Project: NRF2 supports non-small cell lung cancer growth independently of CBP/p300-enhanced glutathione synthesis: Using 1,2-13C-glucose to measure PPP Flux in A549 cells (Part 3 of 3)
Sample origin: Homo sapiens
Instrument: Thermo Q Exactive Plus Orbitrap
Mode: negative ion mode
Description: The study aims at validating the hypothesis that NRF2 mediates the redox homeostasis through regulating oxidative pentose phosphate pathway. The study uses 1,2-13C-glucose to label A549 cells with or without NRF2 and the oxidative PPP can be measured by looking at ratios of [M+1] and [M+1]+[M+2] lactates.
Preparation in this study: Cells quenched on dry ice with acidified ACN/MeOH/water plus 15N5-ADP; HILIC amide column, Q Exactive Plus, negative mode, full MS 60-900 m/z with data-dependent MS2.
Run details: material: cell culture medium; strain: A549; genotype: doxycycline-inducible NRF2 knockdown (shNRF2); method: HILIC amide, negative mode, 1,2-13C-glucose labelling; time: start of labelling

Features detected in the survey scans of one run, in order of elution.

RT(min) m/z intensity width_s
2.62 60.001 1.3e5 6
2.62 217.020 1.9e5 4
2.62 249.103 1.7e5 2
2.62 181.071 1.5e5 3
2.63 130.991 6.7e5 5
2.63 286.912 3.0e5 55
2.63 135.894 1.9e5 1
2.63 160.934 1.8e5 35
2.63 171.831 1.3e5 1
2.63 173.045 8.1e4 5
2.63 137.891 7.0e4 2
2.63 136.862 7.0e4 5
2.63 192.883 1.1e5 53
2.63 248.952 7.3e4 6
2.63 127.039 6.8e4 9
2.64 179.046 1.0e5 6
2.64 116.971 9.6e4 2
2.64 300.181 2.5e5 3
2.65 125.899 9.3e4 1
2.66 136.059 4.8e5 3
2.68 425.123 1.7e5 65
2.68 125.899 1.0e5 4
2.68 130.991 6.1e5 4
2.68 187.060 1.1e5 3
2.69 215.067 6.6e5 8
2.69 116.933 2.0e5 7
2.70 298.070 1.7e5 6
2.70 249.100 2.6e5 8
2.71 134.893 5.9e5 21
2.71 325.089 4.4e5 6
2.71 116.971 1.1e5 5
2.71 300.067 6.8e4 7
2.72 151.025 6.3e5 3
2.72 103.039 2.3e5 3
2.72 171.077 1.2e5 7
2.72 214.021 1.2e5 3
2.72 293.176 9.6e4 24
2.72 87.044 1.4e5 44
2.72 125.899 1.2e5 7
2.73 248.952 7.9e4 4
2.74 217.011 1.3e5 9
2.75 189.040 1.1e5 3
2.75 60.014 7.4e4 2
2.76 172.097 2.0e5 3
2.77 91.029 6.8e5 30
2.77 116.971 1.1e5 3
2.78 140.985 3.7e5 27
2.78 106.040 4.6e5 1
2.79 130.991 6.7e5 5
2.79 135.970 6.0e5 12
2.79 248.845 2.5e5 8
2.79 116.933 2.1e5 3
2.80 127.000 1.2e6 47
2.80 288.909 1.5e5 43
2.80 60.001 1.3e5 7
2.80 100.932 4.6e5 3
2.80 188.971 3.2e5 3
2.80 225.113 2.8e5 4
2.80 302.055 1.4e5 61
2.80 91.002 1.0e5 2
2.81 140.985 5.9e5 4
2.81 144.922 1.6e5 3
2.81 115.919 1.5e5 5
2.81 142.974 1.2e5 14
2.81 369.097 9.6e4 34
2.81 95.975 9.0e4 3
2.81 101.932 6.9e4 4
2.82 165.021 1.2e5 9
2.82 125.899 1.0e5 3
2.82 105.018 9.6e4 6
2.84 135.067 1.1e6 1
2.84 249.099 2.3e5 8
2.84 125.899 1.1e5 1
2.84 91.029 5.9e5 5
2.84 129.029 1.8e5 11
2.85 86.023 9.8e4 11
2.85 125.899 1.0e5 4
2.85 217.070 7.7e4 3
2.86 91.049 4.5e5 2
2.86 144.029 1.4e5 13
2.86 134.063 1.2e5 2
2.86 220.045 7.1e4 2
2.86 309.033 8.5e4 3
2.87 95.980 7.1e4 4
2.89 190.883 1.2e5 55
2.90 99.007 9.3e4 19
2.90 116.933 2.1e5 9
2.92 91.029 4.9e5 3
2.92 248.846 2.2e5 8
2.94 215.128 1.0e5 3
2.95 218.103 3.6e5 2
2.96 281.099 1.3e5 3
2.96 125.899 1.3e5 6
2.96 116.971 1.0e5 5
2.97 61.971 1.6e5 7
2.97 60.001 1.3e5 7
2.98 183.015 2.3e5 2
2.98 333.091 2.4e5 2
2.98 125.899 1.2e5 5
2.98 289.102 6.7e5 3
2.98 237.950 1.4e5 47
2.99 106.040 3.3e5 1
2.99 144.922 8.2e4 14
3.00 148.905 7.6e4 16
3.00 135.970 5.3e5 36
3.00 110.035 1.3e5 27
3.00 184.009 9.5e4 1
3.01 307.112 1.9e5 3
3.01 350.860 1.2e5 11
3.02 249.100 2.1e5 7
3.02 116.933 2.0e5 6
3.03 112.984 4.1e5 50
3.03 262.989 1.1e5 9
3.04 159.058 2.7e5 1
3.05 171.026 2.1e5 10
3.05 196.902 1.4e5 43
3.05 159.058 2.4e5 1
3.05 90.026 2.3e5 11
3.05 201.037 9.8e4 2
3.06 217.011 1.0e5 29
3.06 247.013 1.2e5 8
3.06 171.946 1.1e5 10
3.06 174.001 9.5e4 8
3.07 125.899 1.2e5 7
3.08 144.065 1.3e5 2
3.08 248.845 2.0e5 6
3.08 116.933 1.9e5 3
3.08 60.001 1.3e5 5
3.08 116.971 9.2e4 9
3.08 116.923 6.8e4 9
3.09 134.893 4.3e5 20
3.09 272.883 6.7e5 53
3.10 401.078 8.6e4 2
3.10 187.009 1.2e5 38
3.10 273.883 1.5e5 47
3.12 249.100 1.9e5 9
3.12 243.062 1.2e5 3
3.12 200.022 8.4e4 2
3.12 88.003 1.6e5 3
3.12 248.843 1.2e5 2
3.13 95.951 3.3e5 30
3.13 118.926 3.2e5 73
3.13 125.899 1.4e5 5
3.13 433.067 9.8e4 6
3.14 201.113 1.0e5 2
3.14 118.932 1.1e5 21
3.14 164.071 8.0e5 6
3.14 116.933 2.1e5 6
3.14 216.030 9.7e4 2
3.14 151.060 7.6e4 4
3.15 182.031 9.6e5 2
3.15 348.042 1.5e5 51
3.15 200.986 7.9e4 4
3.15 89.940 7.4e4 12
3.15 117.927 1.2e6 99
3.15 139.025 1.1e5 2
3.16 114.933 5.3e5 62
3.16 171.065 3.6e5 2
3.16 128.034 1.8e5 3
3.16 165.074 9.4e4 6
3.16 94.979 5.3e5 59
3.16 125.899 1.3e5 2
3.16 99.924 1.3e5 27
3.17 398.123 1.6e5 36
3.17 127.025 7.6e4 3
3.18 370.080 6.9e4 4
3.18 91.029 5.8e5 17
3.19 106.040 2.4e5 1
3.19 212.090 2.3e5 4
3.19 173.045 8.3e4 3
3.19 200.056 8.2e4 3
3.21 125.899 1.3e5 2
3.22 87.019 7.8e4 10
3.22 116.923 7.2e4 4
3.22 116.933 2.0e5 5
3.22 355.978 1.0e5 22
3.23 146.907 1.8e5 16
3.24 125.899 1.8e5 2
3.25 116.923 7.6e4 4
3.25 290.894 7.0e4 9
3.26 91.029 4.5e5 1
3.26 404.077 1.1e5 2
3.26 201.534 8.8e4 2
3.26 112.954 3.1e5 60
3.26 248.847 1.8e5 11
3.26 99.924 1.3e5 5
3.26 292.891 1.1e5 20
3.26 116.886 8.0e4 6
3.27 128.034 7.8e5 5
3.27 274.880 7.5e4 22
3.27 125.899 1.7e5 5
3.27 106.040 1.4e5 1
3.27 216.036 1.2e5 5
3.27 140.985 3.3e5 5
3.28 91.029 4.5e5 2
3.28 179.055 4.4e5 6
3.28 256.961 1.6e5 24
3.28 288.076 1.2e5 6
3.28 313.931 7.5e5 60
3.28 116.933 2.0e5 5
3.28 88.003 1.1e5 7
3.28 243.055 1.1e5 6
3.28 233.924 1.0e5 16
3.29 91.029 5.4e5 2
3.29 217.029 4.5e5 6
3.29 121.040 2.2e5 6
3.29 310.902 1.4e5 20
3.30 113.023 2.0e5 7
3.31 202.987 1.1e6 58
3.31 159.938 2.1e5 35
3.32 131.034 4.2e5 3
3.32 125.899 1.7e5 6
3.32 148.905 9.7e4 10
3.32 95.951 3.7e5 10
3.32 161.045 1.1e5 6
3.33 82.028 2.1e5 103
3.33 141.019 1.6e5 2
3.33 99.924 1.4e5 5
3.33 202.025 1.2e5 19
3.33 360.977 1.0e5 15
3.34 171.065 3.5e5 7
3.35 95.951 3.6e5 30
3.35 106.040 3.0e5 1
3.35 140.985 2.7e5 22
3.35 60.001 1.2e5 2
3.36 137.034 1.7e5 17
3.36 121.040 2.7e5 3
3.36 103.002 7.5e4 6
3.36 249.100 1.5e5 9
3.36 203.990 9.8e4 11
3.37 224.027 8.9e4 11
3.37 116.933 1.8e5 3
3.37 116.968 7.4e4 9
3.38 91.029 4.6e5 3
3.39 170.990 6.8e4 2
3.40 155.946 7.1e4 14
3.40 89.023 1.1e6 2
3.40 121.039 3.9e5 2
3.41 187.097 3.4e5 3
3.41 432.084 7.0e4 7
3.42 311.020 3.6e5 10
3.42 408.067 7.8e4 6
3.43 91.029 4.9e5 5
3.43 148.043 2.5e5 5
3.43 433.068 1.9e5 8
3.43 216.030 1.6e5 11
3.43 184.009 1.5e5 34
3.43 141.070 8.1e4 9
3.43 116.971 9.1e4 9
3.44 61.019 1.4e5 6
3.44 201.025 9.2e5 66
3.44 121.040 4.6e5 2
3.44 134.046 3.2e5 19
3.44 148.969 9.5e4 6
3.44 124.983 8.5e4 9
3.44 359.015 8.0e4 3
3.44 237.091 7.1e4 3
3.45 374.992 3.4e5 36
3.45 314.930 2.5e5 39
3.45 199.987 9.0e4 15
3.45 225.185 8.4e4 2
3.45 248.846 1.5e5 10
3.46 121.039 4.6e5 2
3.46 106.040 4.3e5 1
3.46 124.006 4.3e5 2
3.46 174.992 1.5e5 38
3.46 315.928 1.2e5 15
3.46 140.962 1.2e5 4
3.46 391.908 1.1e5 17
3.46 105.045 9.5e4 3
3.46 116.971 9.2e4 4
3.46 141.010 1.1e5 4
3.47 89.023 9.2e5 2
3.48 115.030 2.3e5 1
3.48 218.998 1.0e5 29
3.48 249.102 1.3e5 6
3.49 141.070 1.2e5 4
3.49 116.933 2.4e5 24
3.49 347.043 1.1e5 7
3.50 123.901 4.6e5 37
3.50 147.945 1.4e5 36
3.50 248.843 1.3e5 1
3.50 95.980 8.1e4 4
3.51 95.979 7.4e4 11
3.51 271.094 1.3e5 6
3.52 91.030 9.4e5 2
3.52 218.006 7.5e5 67
3.52 61.019 2.6e5 2
3.52 60.001 1.3e5 3
3.52 140.962 1.2e5 3
3.52 244.066 8.2e4 3
3.52 116.070 9.5e5 2
3.52 249.095 7.4e5 7
3.52 101.023 7.3e5 3
3.52 129.055 3.9e5 63
3.52 125.899 1.7e5 9
3.52 298.142 1.5e5 4
3.52 244.069 8.5e4 4
3.53 216.992 9.0e4 22
3.53 60.014 8.7e4 5
3.53 131.070 8.9e4 21
3.53 270.926 7.6e4 11
3.54 181.070 3.9e5 5
3.54 217.011 1.3e5 2
3.55 60.019 2.0e5 3
3.55 125.899 1.7e5 2
3.55 141.070 1.4e5 6
3.55 219.043 7.4e4 5
3.55 263.985 7.0e4 7
3.55 142.019 8.9e5 11
3.55 284.990 2.0e5 32
3.55 100.003 1.1e5 18
3.55 62.984 8.8e4 12
3.55 183.102 7.5e4 7
3.55 149.944 7.3e4 28
3.55 257.079 7.1e4 6
3.55 352.929 6.9e4 16
3.55 323.087 6.8e4 6
3.56 134.046 3.0e5 1
3.56 203.022 1.6e5 30
3.56 300.996 9.3e4 6
3.56 215.032 6.3e5 6
3.56 87.007 3.0e5 6
3.56 113.023 2.5e5 6
3.56 161.045 2.0e5 6
3.56 63.991 1.4e5 8
3.56 185.081 8.0e4 6
3.56 112.998 7.9e4 9
3.56 301.105 7.5e4 2
3.57 101.023 9.8e5 2
3.57 242.051 6.0e5 6
3.57 280.988 4.1e5 6
3.57 227.068 3.3e5 6
3.57 211.170 1.1e5 6
3.57 395.049 9.7e4 6
3.57 283.076 7.4e4 4
3.57 145.041 1.2e6 5
3.57 73.019 8.9e5 6
3.57 71.013 8.4e5 6
3.57 179.055 7.5e5 5
3.57 103.030 6.3e5 5
3.57 86.032 1.8e5 7
3.57 371.119 1.6e5 2
3.57 129.018 1.3e5 7
3.57 141.010 1.3e5 5
3.57 72.016 1.1e5 3
3.57 239.077 1.1e5 6
3.57 106.040 1.1e5 2
3.58 114.055 6.1e5 4
3.58 223.019 5.6e5 38
3.58 224.068 4.8e5 5
3.58 133.041 3.4e5 6
3.58 124.065 2.1e5 7
3.58 97.019 1.9e5 5
3.58 87.035 1.9e5 3
3.58 132.037 1.7e5 6
3.58 223.073 1.6e5 6
3.58 150.048 1.6e5 6
3.58 151.051 1.5e5 6
3.58 143.034 1.4e5 5
3.58 116.042 1.3e5 7
3.58 127.030 1.3e5 6
3.58 240.100 1.2e5 4
3.58 167.082 1.2e5 3
3.58 105.018 1.0e5 8
3.58 366.993 1.0e5 14
3.58 209.004 8.9e4 15
3.58 248.089 8.7e4 7
3.58 114.027 1.8e5 6
3.58 93.048 1.0e5 6
3.58 92.042 9.0e4 3
3.58 296.126 8.5e4 3
3.58 99.007 8.4e4 6
3.58 74.031 7.3e4 5
3.58 105.048 7.3e4 4
3.59 125.899 1.4e5 3
3.59 117.048 1.2e5 3
3.59 186.099 7.0e5 6
3.59 222.076 6.7e5 7
3.59 185.093 1.1e5 4
3.59 102.055 8.2e4 9
3.59 149.044 7.2e4 6
3.59 224.073 1.9e5 7
3.59 246.121 1.8e5 6
3.60 60.019 1.8e5 1
3.60 141.010 1.3e5 3
3.60 114.018 1.2e5 23
3.61 291.007 9.2e4 15
3.61 116.969 7.6e4 14
3.61 110.024 8.7e4 3
3.61 179.539 6.8e4 6
3.62 130.956 7.9e4 11
3.62 124.000 6.9e5 12
3.62 314.930 2.2e5 31
3.62 248.846 1.5e5 7
3.62 456.995 1.3e5 24
3.62 201.534 2.8e5 5
3.62 116.971 1.2e5 8
3.63 142.019 9.7e5 6
3.63 342.062 3.6e5 5
